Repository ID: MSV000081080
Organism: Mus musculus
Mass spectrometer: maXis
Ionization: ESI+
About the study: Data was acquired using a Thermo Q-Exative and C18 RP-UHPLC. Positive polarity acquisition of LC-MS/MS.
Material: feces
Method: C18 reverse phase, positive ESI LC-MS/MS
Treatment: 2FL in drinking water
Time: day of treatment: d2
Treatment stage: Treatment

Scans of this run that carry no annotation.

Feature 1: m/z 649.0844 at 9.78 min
-----
Mz=649.0836 h=100
Mz=447.2841 h=5
Mz=439.2750 h=3
Mz=565.3492 h=3
Mz=449.2632 h=3
Mz=402.2451 h=3
Mz=117.0874 h=3
Mz=647.4528 h=3
Mz=621.3948 h=3
Mz=409.2597 h=3
-----

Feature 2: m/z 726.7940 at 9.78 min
-----
Mz=726.7962 h=100
Mz=343.2078 h=3
Mz=144.0718 h=3
Mz=535.3264 h=3
Mz=709.4579 h=3
Mz=315.1776 h=3
Mz=447.2807 h=3
Mz=497.3048 h=3
Mz=117.0928 h=3
Mz=432.2619 h=3
-----

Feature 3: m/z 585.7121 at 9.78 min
-----
Mz=585.7106 h=100
Mz=584.1156 h=7
Mz=380.2299 h=6
Mz=438.2579 h=5
Mz=488.9097 h=5
Mz=447.2764 h=5
Mz=433.2617 h=5
Mz=489.3114 h=5
Mz=583.8699 h=5
Mz=529.0781 h=4
-----

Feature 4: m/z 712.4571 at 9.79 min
-----
Mz=712.4553 h=100
Mz=117.0889 h=4
Mz=507.3023 h=3
Mz=497.8067 h=3
Mz=521.3151 h=3
Mz=449.2590 h=3
Mz=695.4354 h=3
Mz=419.2505 h=3
Mz=433.2796 h=3
Mz=100.0838 h=3
-----

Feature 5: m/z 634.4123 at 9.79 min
-----
Mz=634.4091 h=100
Mz=117.0863 h=7
Mz=631.6398 h=5
Mz=563.3613 h=4
Mz=115.0752 h=4
Mz=405.2356 h=3
Mz=389.2378 h=3
Mz=447.2777 h=3
Mz=108.0812 h=3
Mz=621.3973 h=3
-----

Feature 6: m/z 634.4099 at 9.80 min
-----
Mz=634.4091 h=100
Mz=117.0873 h=3
Mz=417.2504 h=3
Mz=563.3608 h=3
Mz=87.0462 h=3
Mz=389.2388 h=3
Mz=631.7061 h=3
Mz=366.2186 h=3
Mz=447.2855 h=3
Mz=521.3206 h=2
-----

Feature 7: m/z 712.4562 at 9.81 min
-----
Mz=712.4556 h=100
Mz=391.2184 h=4
Mz=533.3279 h=4
Mz=177.1103 h=3
Mz=468.7730 h=3
Mz=373.2249 h=2
Mz=388.2353 h=2
Mz=447.2794 h=2
Mz=490.2932 h=2
Mz=435.2475 h=2
-----

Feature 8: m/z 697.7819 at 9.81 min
-----
Mz=697.7811 h=100
Mz=99.0776 h=7
Mz=177.1090 h=7
Mz=463.2788 h=7
Mz=649.0771 h=6
Mz=419.2771 h=5
Mz=119.0835 h=5
Mz=191.1246 h=5
Mz=108.0867 h=5
Mz=694.7491 h=5
-----

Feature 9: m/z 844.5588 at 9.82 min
-----
Mz=844.5587 h=100
Mz=790.5024 h=8
Mz=790.8267 h=6
Mz=679.4377 h=3
Mz=389.2414 h=3
Mz=505.3248 h=3
Mz=563.3654 h=3
Mz=117.0894 h=2
Mz=371.2301 h=2
Mz=186.1224 h=2
-----

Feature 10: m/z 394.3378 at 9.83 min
-----
Mz=394.3364 h=100
Mz=134.0936 h=19
Mz=323.2494 h=4
Mz=135.0965 h=3
Mz=322.2450 h=3
Mz=324.2528 h=1
Mz=106.0634 h=1
Mz=251.1584 h=1
Mz=158.9589 h=1
-----

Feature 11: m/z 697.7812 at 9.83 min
-----
Mz=697.7791 h=100
Mz=695.4306 h=4
Mz=117.0891 h=3
Mz=375.2253 h=3
Mz=233.1665 h=2
Mz=157.1164 h=2
Mz=89.0567 h=2
Mz=460.7857 h=2
Mz=497.2966 h=2
Mz=309.1684 h=2
-----

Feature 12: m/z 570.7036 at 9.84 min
-----
Mz=570.7035 h=100
Mz=447.2775 h=8
Mz=184.8844 h=5
Mz=409.2549 h=4
Mz=311.1675 h=4
Mz=389.2395 h=4
Mz=79.0628 h=4
Mz=563.3634 h=4
Mz=553.3279 h=3
Mz=87.0428 h=3
-----

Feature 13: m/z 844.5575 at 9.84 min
-----
Mz=844.5573 h=100
Mz=790.5027 h=6
Mz=790.1641 h=6
Mz=186.1186 h=5
Mz=563.3599 h=4
Mz=505.3197 h=4
Mz=621.3961 h=4
Mz=791.1699 h=3
Mz=389.2406 h=3
Mz=790.8363 h=3
-----

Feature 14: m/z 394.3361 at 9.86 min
-----
Mz=394.3362 h=100
Mz=134.0936 h=27
Mz=323.2494 h=5
Mz=322.2446 h=4
Mz=135.0941 h=4
Mz=324.2571 h=2
Mz=355.2438 h=1
Mz=148.1049 h=1
Mz=349.2313 h=1
Mz=379.3079 h=1
-----

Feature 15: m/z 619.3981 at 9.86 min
-----
Mz=619.3969 h=100
Mz=539.9901 h=22
Mz=557.9980 h=7
Mz=393.9619 h=7
Mz=415.9631 h=5
Mz=477.9729 h=5
Mz=475.9836 h=4
Mz=331.2016 h=4
Mz=389.2366 h=4
Mz=125.9910 h=4
-----

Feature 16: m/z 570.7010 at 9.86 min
-----
Mz=570.6990 h=100
Mz=447.2841 h=8
Mz=505.3246 h=8
Mz=184.8840 h=5
Mz=388.2317 h=4
Mz=558.5627 h=4
Mz=371.2342 h=4
Mz=380.7437 h=4
Mz=322.1934 h=4
Mz=164.0490 h=4
-----

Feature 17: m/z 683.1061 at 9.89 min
-----
Mz=683.1057 h=100
Mz=621.4041 h=3
Mz=519.3216 h=3
Mz=433.2649 h=3
Mz=133.0823 h=3
Mz=115.0716 h=3
Mz=233.1688 h=2
Mz=347.1965 h=2
Mz=521.3183 h=2
Mz=679.4469 h=2
-----

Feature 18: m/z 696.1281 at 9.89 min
-----
Mz=693.1155 h=100
Mz=447.2793 h=95
Mz=570.3506 h=95
Mz=692.7690 h=86
Mz=363.1897 h=80
Mz=563.3643 h=70
Mz=483.2932 h=66
Mz=505.3257 h=64
Mz=380.2362 h=62
Mz=233.1726 h=62
-----

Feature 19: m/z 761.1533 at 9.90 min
-----
Mz=761.1516 h=100
Mz=706.7697 h=5
Mz=739.4567 h=5
Mz=477.2846 h=4
Mz=682.7797 h=3
Mz=482.3069 h=3
Mz=144.0721 h=3
Mz=490.8076 h=3
Mz=540.3535 h=3
Mz=436.2559 h=3
-----

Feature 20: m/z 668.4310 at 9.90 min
-----
Mz=668.4296 h=100
Mz=665.4108 h=5
Mz=563.3723 h=4
Mz=331.2003 h=4
Mz=447.2812 h=4
Mz=115.0722 h=4
Mz=335.1983 h=4
Mz=284.8069 h=3
Mz=157.1183 h=3
Mz=621.4045 h=3
-----

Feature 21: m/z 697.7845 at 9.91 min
-----
Mz=697.7856 h=100
Mz=621.4045 h=3
Mz=491.2992 h=2
Mz=438.2771 h=2
Mz=389.2400 h=2
Mz=409.7600 h=2
Mz=505.3234 h=2
Mz=233.1705 h=2
Mz=363.1931 h=2
Mz=425.7631 h=2
-----

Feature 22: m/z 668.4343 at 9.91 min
-----
Mz=668.4330 h=100
Mz=117.0884 h=4
Mz=482.3041 h=3
Mz=89.0580 h=3
Mz=446.2746 h=3
Mz=477.2910 h=3
Mz=391.2152 h=3
Mz=108.0834 h=2
Mz=505.3273 h=2
Mz=511.3231 h=2
-----

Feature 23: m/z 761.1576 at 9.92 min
-----
Mz=761.1556 h=100
Mz=366.2116 h=4
Mz=497.3120 h=3
Mz=133.0852 h=3
Mz=712.7884 h=3
Mz=117.0919 h=3
Mz=424.2615 h=3
Mz=707.0969 h=3
Mz=144.0710 h=3
Mz=712.4401 h=3
-----

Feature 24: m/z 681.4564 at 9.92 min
-----
Mz=389.2393 h=100
Mz=117.0898 h=96
Mz=678.4323 h=94
Mz=679.4404 h=85
Mz=175.1294 h=75
Mz=447.2840 h=71
Mz=505.3243 h=64
Mz=233.1709 h=63
Mz=504.3152 h=63
Mz=433.2659 h=60
-----

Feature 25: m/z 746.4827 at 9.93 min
-----
Mz=746.4815 h=100
Mz=697.7824 h=3
Mz=490.2953 h=3
Mz=699.7675 h=3
Mz=681.4282 h=3
Mz=461.2870 h=3
Mz=447.2856 h=3
Mz=374.2184 h=3
Mz=418.2410 h=3
Mz=698.4465 h=3
-----

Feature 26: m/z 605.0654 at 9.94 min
-----
Mz=605.0641 h=100
Mz=447.2876 h=6
Mz=409.2558 h=5
Mz=373.2376 h=4
Mz=186.1245 h=4
Mz=402.2489 h=4
Mz=431.2764 h=4
Mz=433.2766 h=4
Mz=491.3084 h=4
Mz=460.2940 h=4
-----

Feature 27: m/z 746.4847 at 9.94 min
-----
Mz=746.4847 h=100
Mz=521.3179 h=5
Mz=704.6694 h=3
Mz=117.0879 h=3
Mz=461.2788 h=3
Mz=697.4577 h=3
Mz=391.2316 h=3
Mz=177.1126 h=3
Mz=683.4444 h=3
Mz=373.2072 h=3
-----

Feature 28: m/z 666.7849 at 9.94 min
-----
Mz=438.2787 h=100
Mz=447.2867 h=83
Mz=117.0904 h=68
Mz=389.2403 h=66
Mz=621.4022 h=65
Mz=497.3163 h=63
Mz=175.1310 h=62
Mz=460.2929 h=59
Mz=351.2138 h=58
Mz=496.3125 h=54
-----

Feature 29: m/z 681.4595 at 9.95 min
-----
Mz=403.2388 h=100
Mz=313.1958 h=99
Mz=389.2442 h=97
Mz=678.4355 h=93
Mz=678.1011 h=91
Mz=563.3671 h=83
Mz=374.2196 h=78
Mz=380.7346 h=78
Mz=461.7827 h=77
Mz=519.3259 h=76
-----

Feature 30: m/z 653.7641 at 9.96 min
-----
Mz=653.7634 h=100
Mz=117.0914 h=3
Mz=505.3263 h=3
Mz=389.2507 h=3
Mz=405.2416 h=3
Mz=359.2131 h=3
Mz=431.7712 h=2
Mz=175.1317 h=2
Mz=621.4070 h=2
Mz=607.3895 h=2
-----

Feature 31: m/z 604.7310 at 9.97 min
-----
Mz=604.7308 h=100
Mz=491.3108 h=5
Mz=373.2289 h=4
Mz=115.0754 h=4
Mz=175.1317 h=4
Mz=409.2642 h=3
Mz=546.8629 h=3
Mz=382.2398 h=3
Mz=447.2816 h=3
Mz=402.7546 h=3
-----

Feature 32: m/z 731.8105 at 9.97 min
-----
Mz=731.8105 h=100
Mz=133.0849 h=5
Mz=683.1129 h=4
Mz=461.2829 h=3
Mz=381.2293 h=3
Mz=667.4142 h=3
Mz=435.2529 h=2
Mz=419.2490 h=2
Mz=683.4420 h=2
Mz=99.0803 h=2
-----

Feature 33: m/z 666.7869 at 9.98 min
-----
Mz=663.4185 h=100
Mz=389.2461 h=77
Mz=380.2361 h=77
Mz=447.2877 h=74
Mz=409.7570 h=73
Mz=505.3226 h=68
Mz=468.2920 h=64
Mz=115.0748 h=64
Mz=621.4109 h=62
Mz=410.2478 h=59
-----

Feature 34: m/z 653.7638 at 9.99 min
-----
Mz=653.7633 h=100
Mz=447.2868 h=3
Mz=388.2307 h=3
Mz=117.0904 h=3
Mz=563.3657 h=3
Mz=175.1304 h=2
Mz=389.2429 h=2
Mz=417.2605 h=2
Mz=621.4088 h=2
Mz=579.3614 h=2
-----

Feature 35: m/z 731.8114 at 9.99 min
-----
Mz=731.8108 h=100
Mz=682.7770 h=3
Mz=447.2855 h=2
Mz=505.3196 h=2
Mz=388.2372 h=2
Mz=679.4432 h=2
Mz=389.2420 h=2
Mz=723.4706 h=2
Mz=491.3119 h=2
Mz=366.2220 h=2
-----

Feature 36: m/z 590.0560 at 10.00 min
-----
Mz=590.0562 h=100
Mz=331.2173 h=3
Mz=108.0847 h=3
Mz=117.0908 h=3
Mz=331.2051 h=3
Mz=409.2620 h=3
Mz=587.6365 h=3
Mz=175.1309 h=2
Mz=380.2455 h=2
Mz=389.2454 h=2
-----

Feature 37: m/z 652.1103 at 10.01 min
-----
Mz=388.2394 h=100
Mz=447.2867 h=99
Mz=505.3301 h=98
Mz=351.2156 h=97
Mz=175.1313 h=85
Mz=533.8365 h=70
Mz=197.1110 h=70
Mz=579.3646 h=65
Mz=463.2820 h=64
Mz=438.2906 h=61
-----

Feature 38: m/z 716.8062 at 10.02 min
-----
Mz=716.8035 h=100
Mz=417.2509 h=3
Mz=504.3274 h=2
Mz=115.0735 h=2
Mz=591.3716 h=2
Mz=541.3330 h=2
Mz=685.4446 h=2
Mz=468.2877 h=2
Mz=505.3349 h=2
Mz=663.0804 h=2
-----

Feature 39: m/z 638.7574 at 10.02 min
-----
Mz=638.7571 h=100
Mz=395.2585 h=5
Mz=505.3299 h=4
Mz=313.1945 h=4
Mz=482.3131 h=4
Mz=409.2563 h=4
Mz=563.3711 h=3
Mz=593.3752 h=3
Mz=477.3084 h=3
Mz=366.2252 h=3
-----

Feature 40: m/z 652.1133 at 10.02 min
-----
Mz=389.2456 h=100
Mz=447.2847 h=78
Mz=446.2798 h=69
Mz=409.2585 h=66
Mz=563.3661 h=61
Mz=505.3264 h=60
Mz=157.1237 h=51
Mz=463.2795 h=49
Mz=388.2374 h=48
Mz=621.4119 h=48
-----

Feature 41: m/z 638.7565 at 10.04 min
-----
Mz=638.7565 h=100
Mz=447.2877 h=6
Mz=419.2533 h=3
Mz=453.2874 h=3
Mz=117.0913 h=3
Mz=389.2510 h=2
Mz=331.2061 h=2
Mz=563.3643 h=2
Mz=361.2122 h=2
Mz=487.3224 h=2
-----

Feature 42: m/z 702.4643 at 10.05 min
-----
Mz=702.4641 h=100
Mz=117.0923 h=3
Mz=593.3751 h=3
Mz=424.2641 h=3
Mz=654.0982 h=2
Mz=417.2556 h=2
Mz=477.2962 h=2
Mz=497.3152 h=2
Mz=653.7751 h=2
Mz=653.4245 h=2
-----

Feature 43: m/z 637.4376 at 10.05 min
-----
Mz=447.2871 h=100
Mz=389.2511 h=60
Mz=438.7810 h=56
Mz=197.1151 h=52
Mz=453.2904 h=48
Mz=482.8199 h=45
Mz=635.1699 h=39
Mz=419.2577 h=39
Mz=505.3286 h=39
Mz=424.2653 h=39
-----

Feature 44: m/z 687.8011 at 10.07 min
-----
Mz=687.7988 h=100
Mz=157.1221 h=6
Mz=639.1016 h=4
Mz=419.2599 h=4
Mz=89.0621 h=3
Mz=521.3336 h=3
Mz=118.9753 h=3
Mz=117.0937 h=3
Mz=638.7675 h=3
Mz=639.7690 h=3
-----

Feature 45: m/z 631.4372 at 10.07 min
-----
Mz=447.2974 h=100
Mz=409.2689 h=57
Mz=482.3157 h=57
Mz=99.0801 h=52
Mz=419.2631 h=50
Mz=157.1249 h=49
Mz=424.2732 h=47
Mz=371.2498 h=46
Mz=337.2127 h=44
Mz=380.2440 h=42
-----

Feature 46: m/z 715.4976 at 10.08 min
-----
Mz=712.4697 h=100
Mz=711.8035 h=100
Mz=425.2651 h=85
Mz=483.3081 h=81
Mz=563.3777 h=77
Mz=186.1261 h=70
Mz=496.3209 h=70
Mz=233.1741 h=64
Mz=447.2960 h=57
Mz=712.1402 h=57
-----

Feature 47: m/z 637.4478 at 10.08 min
-----
Mz=482.3119 h=100
Mz=635.1633 h=75
Mz=505.3395 h=74
Mz=447.2916 h=63
Mz=409.2623 h=55
Mz=635.4342 h=54
Mz=175.1332 h=53
Mz=344.2234 h=47
Mz=419.2632 h=47
Mz=395.7488 h=46
-----

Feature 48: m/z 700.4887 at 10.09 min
-----
Mz=697.4616 h=100
Mz=468.2995 h=99
Mz=490.3056 h=91
Mz=696.7988 h=89
Mz=151.0849 h=82
Mz=447.2995 h=82
Mz=373.2346 h=81
Mz=197.1150 h=80
Mz=157.1215 h=77
Mz=697.7996 h=75
-----

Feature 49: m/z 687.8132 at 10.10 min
-----
Mz=687.8120 h=100
Mz=468.3114 h=2
Mz=389.2577 h=2
Mz=419.2736 h=2
Mz=347.2139 h=2
Mz=563.3920 h=2
Mz=505.3457 h=2
Mz=497.3305 h=2
Mz=439.2832 h=2
Mz=498.3374 h=2
-----

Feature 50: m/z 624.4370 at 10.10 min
-----
Mz=622.0442 h=100
Mz=624.4357 h=89
Mz=540.0179 h=12
Mz=117.0944 h=9
Mz=478.0015 h=8
Mz=558.0301 h=6
Mz=476.0060 h=5
Mz=393.9825 h=5
Mz=455.9959 h=5
Mz=331.9567 h=4
-----

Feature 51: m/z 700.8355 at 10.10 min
-----
Mz=447.3037 h=100
Mz=505.3460 h=96
Mz=432.2821 h=92
Mz=490.3236 h=79
Mz=313.2065 h=75
Mz=697.4758 h=72
Mz=548.3593 h=63
Mz=698.9986 h=58
Mz=461.2972 h=57
Mz=133.0907 h=55
-----

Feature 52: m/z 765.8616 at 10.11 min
-----
Mz=765.8621 h=100
Mz=717.4933 h=6
Mz=717.8427 h=5
Mz=717.1710 h=5
Mz=711.4774 h=4
Mz=461.2971 h=4
Mz=711.8106 h=4
Mz=117.0935 h=4
Mz=173.1090 h=4
Mz=716.8305 h=3
-----

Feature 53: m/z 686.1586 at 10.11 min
-----
Mz=389.2581 h=100
Mz=683.4769 h=80
Mz=381.7500 h=76
Mz=682.4690 h=76
Mz=313.2050 h=75
Mz=447.3054 h=71
Mz=505.3467 h=70
Mz=679.4758 h=66
Mz=439.7915 h=61
Mz=424.7885 h=59
-----

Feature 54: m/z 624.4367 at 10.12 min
-----
Mz=622.0456 h=100
Mz=624.4363 h=88
Mz=540.0163 h=13
Mz=478.0012 h=5
Mz=558.0287 h=5
Mz=393.9843 h=4
Mz=491.3339 h=4
Mz=447.3028 h=3
Mz=455.9967 h=3
-----

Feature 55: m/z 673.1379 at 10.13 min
-----
Mz=673.1364 h=100
Mz=446.7980 h=3
Mz=389.2601 h=3
Mz=330.2091 h=3
Mz=563.3928 h=2
Mz=438.3041 h=2
Mz=405.2534 h=2
Mz=671.4587 h=2
Mz=343.2325 h=2
Mz=233.1819 h=2
-----

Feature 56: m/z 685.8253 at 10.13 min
-----
Mz=505.3485 h=100
Mz=681.4547 h=93
Mz=563.3863 h=93
Mz=157.1271 h=77
Mz=449.2833 h=76
Mz=679.4720 h=70
Mz=682.8048 h=69
Mz=447.3024 h=66
Mz=439.2858 h=65
Mz=391.2412 h=64
-----

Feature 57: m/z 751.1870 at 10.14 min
-----
Mz=751.1880 h=100
Mz=702.4915 h=7
Mz=702.1548 h=5
Mz=702.8229 h=4
Mz=403.2585 h=4
Mz=703.1702 h=4
Mz=157.1261 h=3
Mz=637.4202 h=3
Mz=475.8216 h=3
Mz=395.2583 h=3
-----

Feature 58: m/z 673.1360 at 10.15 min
-----
Mz=673.1360 h=100
Mz=475.3152 h=3
Mz=447.3001 h=3
Mz=505.3464 h=2
Mz=99.0839 h=2
Mz=175.1365 h=2
Mz=402.2642 h=2
Mz=331.2149 h=2
Mz=506.3465 h=2
Mz=417.2718 h=2
-----

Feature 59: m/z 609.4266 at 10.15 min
-----
Mz=609.4254 h=100
Mz=563.3833 h=6
Mz=389.2567 h=5
Mz=467.3256 h=4
Mz=115.0787 h=4
Mz=447.3017 h=4
Mz=255.1628 h=3
Mz=108.0908 h=3
Mz=438.2968 h=3
Mz=117.0957 h=3
-----

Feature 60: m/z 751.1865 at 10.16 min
-----
Mz=751.1863 h=100
Mz=703.1409 h=4
Mz=419.2744 h=3
Mz=497.3386 h=3
Mz=737.5154 h=3
Mz=157.1275 h=3
Mz=151.0905 h=3
Mz=329.2084 h=3
Mz=702.8317 h=3
Mz=477.3119 h=2
-----

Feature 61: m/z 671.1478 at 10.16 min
-----
Mz=447.3052 h=100
Mz=446.3019 h=92
Mz=504.3391 h=83
Mz=389.2603 h=67
Mz=405.2520 h=66
Mz=505.3450 h=65
Mz=563.3929 h=63
Mz=562.3896 h=63
Mz=424.2777 h=58
Mz=117.0932 h=54
-----

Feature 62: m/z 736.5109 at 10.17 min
-----
Mz=736.5116 h=100
Mz=687.8089 h=7
Mz=688.1484 h=6
Mz=439.7964 h=5
Mz=688.4731 h=4
Mz=446.7875 h=4
Mz=381.2482 h=4
Mz=175.1372 h=3
Mz=709.4939 h=3
Mz=313.2061 h=3
-----

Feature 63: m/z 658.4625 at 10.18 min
-----
Mz=658.4589 h=100
Mz=395.2572 h=4
Mz=389.2607 h=4
Mz=175.1391 h=4
Mz=115.0775 h=3
Mz=511.3439 h=3
Mz=656.9460 h=3
Mz=424.2804 h=3
Mz=621.4313 h=3
Mz=467.3261 h=2
-----

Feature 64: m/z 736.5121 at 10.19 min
-----
Mz=736.5112 h=100
Mz=687.8094 h=4
Mz=197.1239 h=3
Mz=417.2666 h=3
Mz=463.2969 h=3
Mz=453.2947 h=3
Mz=697.2207 h=2
Mz=388.2567 h=2
Mz=380.2531 h=2
Mz=491.3394 h=2
-----

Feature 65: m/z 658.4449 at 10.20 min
-----
Mz=658.4435 h=100
Mz=447.2975 h=3
Mz=389.2515 h=3
Mz=621.4227 h=3
Mz=175.1327 h=3
Mz=419.2607 h=2
Mz=313.1983 h=2
Mz=651.4307 h=2
Mz=395.2473 h=2
Mz=511.3345 h=2
-----

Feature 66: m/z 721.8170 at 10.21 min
-----
Mz=721.8173 h=100
Mz=673.4557 h=7
Mz=673.1193 h=5
Mz=541.3416 h=4
Mz=395.2503 h=4
Mz=395.7573 h=3
Mz=197.1142 h=3
Mz=115.0763 h=3
Mz=233.1785 h=3
Mz=177.1174 h=3
-----

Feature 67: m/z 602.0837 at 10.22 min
-----
Mz=409.2660 h=100
Mz=389.2506 h=96
Mz=438.2849 h=81
Mz=117.0937 h=78
Mz=380.2424 h=60
Mz=351.2246 h=58
Mz=175.1313 h=56
Mz=447.2929 h=47
Mz=331.2041 h=46
Mz=496.3325 h=46
-----

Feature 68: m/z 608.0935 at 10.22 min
-----
Mz=605.3944 h=100
Mz=605.6474 h=98
Mz=117.0912 h=90
Mz=447.2888 h=87
Mz=389.2477 h=85
Mz=505.3323 h=77
Mz=467.3043 h=72
Mz=313.1995 h=70
Mz=409.2669 h=63
Mz=438.2886 h=60
-----

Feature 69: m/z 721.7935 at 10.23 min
-----
Mz=721.7939 h=100
Mz=673.4337 h=3
Mz=439.2583 h=3
Mz=673.0956 h=3
Mz=133.0827 h=3
Mz=490.2835 h=2
Mz=467.2828 h=2
Mz=371.2247 h=2
Mz=432.2631 h=2
Mz=709.4423 h=2
-----

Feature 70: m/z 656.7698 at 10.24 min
-----
Mz=389.2336 h=100
Mz=505.3194 h=92
Mz=117.0871 h=82
Mz=511.3109 h=75
Mz=621.3981 h=72
Mz=424.2558 h=69
Mz=361.2108 h=68
Mz=563.3627 h=68
Mz=419.2490 h=64
Mz=447.2770 h=64
-----

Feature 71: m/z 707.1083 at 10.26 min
-----
Mz=707.1088 h=100
Mz=658.4087 h=4
Mz=419.2425 h=4
Mz=511.3198 h=4
Mz=108.0804 h=4
Mz=99.0776 h=4
Mz=658.7501 h=3
Mz=438.7749 h=3
Mz=373.2169 h=3
Mz=175.1274 h=2
-----

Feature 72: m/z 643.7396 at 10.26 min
-----
Mz=643.7388 h=100
Mz=433.2521 h=6
Mz=505.3136 h=5
Mz=621.3901 h=4
Mz=447.2697 h=4
Mz=108.0819 h=3
Mz=491.2990 h=3
Mz=624.3844 h=3
Mz=607.3709 h=3
Mz=373.2161 h=3
-----

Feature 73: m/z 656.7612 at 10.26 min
-----
Mz=395.2320 h=100
Mz=389.2327 h=78
Mz=621.3943 h=72
Mz=535.3151 h=65
Mz=366.2122 h=50
Mz=402.2390 h=48
Mz=482.2997 h=45
Mz=396.2264 h=43
Mz=424.2537 h=42
Mz=438.2758 h=42
-----

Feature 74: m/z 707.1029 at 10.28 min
-----
Mz=707.1033 h=100
Mz=447.2683 h=2
Mz=417.2495 h=2
Mz=389.2246 h=2
Mz=681.4029 h=2
Mz=410.2310 h=2
Mz=361.2048 h=2
Mz=313.1821 h=2
Mz=453.2610 h=1
Mz=496.8005 h=1
-----

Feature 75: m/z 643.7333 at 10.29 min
-----
Mz=643.7339 h=100
Mz=489.2932 h=3
Mz=467.7759 h=3
Mz=505.3113 h=2
Mz=409.2406 h=2
Mz=389.2278 h=2
Mz=433.2538 h=2
Mz=641.3910 h=2
Mz=518.3096 h=2
Mz=642.1261 h=2
-----

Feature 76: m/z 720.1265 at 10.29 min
-----
Mz=717.0993 h=100
Mz=577.3470 h=98
Mz=345.1907 h=92
Mz=313.1780 h=88
Mz=371.2155 h=84
Mz=447.2654 h=80
Mz=490.2854 h=78
Mz=716.7679 h=78
Mz=133.0783 h=76
Mz=563.3343 h=72
-----

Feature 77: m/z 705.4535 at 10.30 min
-----
Mz=447.2637 h=100
Mz=186.1121 h=93
Mz=117.0837 h=88
Mz=468.2701 h=61
Mz=658.4062 h=58
Mz=658.0663 h=57
Mz=467.2702 h=56
Mz=475.2689 h=55
Mz=410.2307 h=52
Mz=409.2420 h=47
-----

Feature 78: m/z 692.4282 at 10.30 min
-----
Mz=692.4284 h=100
Mz=447.2705 h=6
Mz=108.0785 h=5
Mz=190.8900 h=5
Mz=175.1241 h=4
Mz=117.0857 h=4
Mz=233.1610 h=4
Mz=644.0638 h=3
Mz=475.2784 h=3
Mz=463.2672 h=3
-----

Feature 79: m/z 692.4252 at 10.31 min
-----
Mz=692.4236 h=100
Mz=644.3928 h=5
Mz=621.3795 h=4
Mz=679.4164 h=4
Mz=644.0717 h=3
Mz=417.2404 h=3
Mz=489.2845 h=3
Mz=388.2217 h=3
Mz=190.8931 h=3
Mz=233.1573 h=3
-----

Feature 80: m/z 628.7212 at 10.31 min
-----
Mz=628.7201 h=100
Mz=389.2275 h=11
Mz=409.2431 h=4
Mz=496.2993 h=4
Mz=506.3170 h=4
Mz=621.3787 h=3
Mz=108.0796 h=3
Mz=117.0850 h=3
Mz=438.2505 h=3
Mz=313.1796 h=3
-----

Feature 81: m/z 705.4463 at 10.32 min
-----
Mz=439.2537 h=100
Mz=621.3790 h=92
Mz=497.2894 h=80
Mz=410.2320 h=74
Mz=352.1944 h=71
Mz=417.2413 h=70
Mz=389.2225 h=69
Mz=391.2053 h=68
Mz=117.0842 h=68
Mz=447.2648 h=67
-----

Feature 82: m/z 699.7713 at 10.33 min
-----
Mz=389.2259 h=100
Mz=439.2576 h=84
Mz=643.4006 h=80
Mz=410.7306 h=69
Mz=643.7275 h=68
Mz=410.2287 h=64
Mz=644.0480 h=63
Mz=697.4081 h=62
Mz=526.8133 h=60
Mz=381.2175 h=58
-----

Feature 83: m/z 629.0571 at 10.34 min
-----
Mz=629.0571 h=100
Mz=447.2684 h=4
Mz=389.2244 h=4
Mz=505.3044 h=3
Mz=467.2783 h=3
Mz=621.3795 h=3
Mz=622.3886 h=3
Mz=438.2571 h=3
Mz=563.3439 h=3
Mz=448.2679 h=2
-----

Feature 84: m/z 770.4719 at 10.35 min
-----
Mz=770.4692 h=100
Mz=511.3204 h=5
Mz=766.7888 h=5
Mz=547.3353 h=4
Mz=707.1348 h=4
Mz=359.1823 h=4
Mz=431.2504 h=4
Mz=707.0947 h=4
Mz=679.4135 h=3
Mz=716.1058 h=3
-----

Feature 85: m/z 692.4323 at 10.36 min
-----
Mz=692.4323 h=100
Mz=447.2654 h=2
Mz=117.0840 h=2
Mz=388.2205 h=2
Mz=679.4260 h=2
Mz=505.3073 h=2
Mz=389.2345 h=2
Mz=175.1257 h=2
Mz=475.2809 h=2
Mz=190.8934 h=2
-----

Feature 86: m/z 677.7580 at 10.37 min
-----
Mz=677.7565 h=100
Mz=117.0852 h=5
Mz=175.1253 h=5
Mz=115.0700 h=5
Mz=675.4100 h=5
Mz=482.2929 h=4
Mz=419.2358 h=4
Mz=629.0625 h=4
Mz=395.7246 h=3
Mz=233.1621 h=3
-----

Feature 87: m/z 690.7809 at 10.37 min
-----
Mz=446.2607 h=100
Mz=389.2295 h=96
Mz=447.2669 h=90
Mz=438.2679 h=89
Mz=637.3817 h=89
Mz=417.2442 h=85
Mz=643.7319 h=83
Mz=643.3980 h=80
Mz=380.2296 h=79
Mz=563.3459 h=73
-----

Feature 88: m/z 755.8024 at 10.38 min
-----
Mz=755.8024 h=100
Mz=706.7698 h=8
Mz=707.1031 h=8
Mz=707.4421 h=6
Mz=711.7022 h=5
Mz=439.2506 h=5
Mz=352.1964 h=4
Mz=435.2441 h=4
Mz=492.2926 h=4
Mz=117.0897 h=4
-----

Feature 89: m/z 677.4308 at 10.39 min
-----
Mz=677.4299 h=100
Mz=424.2491 h=3
Mz=447.2692 h=2
Mz=395.2339 h=2
Mz=419.2389 h=2
Mz=675.1627 h=2
Mz=505.3115 h=2
Mz=389.2357 h=2
Mz=482.2957 h=2
Mz=496.3163 h=2
-----

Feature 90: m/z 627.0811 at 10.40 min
-----
Mz=409.2487 h=100
Mz=621.3956 h=72
Mz=447.2750 h=65
Mz=563.3541 h=64
Mz=380.2308 h=63
Mz=438.2668 h=51
Mz=467.2852 h=51
Mz=505.3160 h=49
Mz=389.2367 h=41
Mz=624.3527 h=41
-----

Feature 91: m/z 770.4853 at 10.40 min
-----
Mz=770.4857 h=100
Mz=447.2714 h=9
Mz=692.1078 h=7
Mz=410.2542 h=6
Mz=534.3121 h=6
Mz=738.4799 h=6
Mz=496.3077 h=5
Mz=678.0888 h=5
Mz=755.4636 h=5
Mz=679.4261 h=5
-----

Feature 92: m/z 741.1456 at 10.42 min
-----
Mz=741.1439 h=100
Mz=692.4441 h=5
Mz=692.7846 h=4
Mz=197.1074 h=4
Mz=475.2932 h=4
Mz=692.1084 h=3
Mz=461.2774 h=3
Mz=389.2324 h=3
Mz=677.7717 h=3
Mz=628.7452 h=3
-----

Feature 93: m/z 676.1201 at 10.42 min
-----
Mz=621.3995 h=100
Mz=361.2088 h=84
Mz=447.2794 h=81
Mz=482.3048 h=81
Mz=438.2719 h=73
Mz=629.0677 h=72
Mz=424.2589 h=69
Mz=395.2400 h=67
Mz=593.3716 h=67
Mz=511.8170 h=64
-----

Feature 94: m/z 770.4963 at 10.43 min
-----
Mz=770.4944 h=100
Mz=447.2770 h=9
Mz=389.2401 h=6
Mz=692.1276 h=6
Mz=726.4719 h=6
Mz=726.8047 h=6
Mz=175.1348 h=5
Mz=677.7800 h=5
Mz=144.0748 h=5
Mz=679.4350 h=5
-----

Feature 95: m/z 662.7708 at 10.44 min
-----
Mz=662.7706 h=100
Mz=621.4076 h=5
Mz=117.0906 h=5
Mz=490.9605 h=5
Mz=402.7459 h=5
Mz=389.2431 h=5
Mz=607.3946 h=4
Mz=431.7733 h=4
Mz=505.3242 h=4
Mz=342.2158 h=4
-----

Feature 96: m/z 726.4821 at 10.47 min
-----
Mz=726.4828 h=100
Mz=678.1099 h=5
Mz=87.0435 h=2
Mz=677.4482 h=2
Mz=489.3121 h=2
Mz=678.4676 h=2
Mz=724.4830 h=2
Mz=117.0914 h=2
Mz=157.1021 h=2
Mz=453.7957 h=2
-----

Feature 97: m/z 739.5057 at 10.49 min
-----
Mz=735.8217 h=100
Mz=736.1419 h=99
Mz=461.2854 h=87
Mz=403.2398 h=80
Mz=115.0740 h=64
Mz=447.2829 h=64
Mz=374.2202 h=63
Mz=548.3498 h=62
Mz=380.2382 h=59
Mz=519.3199 h=59
-----

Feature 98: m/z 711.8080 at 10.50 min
-----
Mz=711.8087 h=100
Mz=663.4551 h=6
Mz=679.4589 h=4
Mz=460.7949 h=3
Mz=433.2712 h=3
Mz=511.3277 h=3
Mz=389.2485 h=3
Mz=663.1155 h=3
Mz=506.3278 h=3
Mz=405.2443 h=3
-----

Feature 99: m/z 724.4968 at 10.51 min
-----
Mz=721.4718 h=100
Mz=410.2529 h=68
Mz=721.8064 h=68
Mz=721.1339 h=65
Mz=447.2885 h=64
Mz=409.2602 h=64
Mz=563.3715 h=63
Mz=720.8123 h=61
Mz=449.2631 h=57
Mz=351.2149 h=53
-----

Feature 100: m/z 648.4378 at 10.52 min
-----
Mz=648.4385 h=100
Mz=447.2918 h=5
Mz=467.3127 h=4
Mz=621.4089 h=3
Mz=645.6677 h=3
Mz=646.1749 h=3
Mz=645.4189 h=2
Mz=331.2076 h=2
Mz=409.2667 h=2
Mz=448.2912 h=2
-----
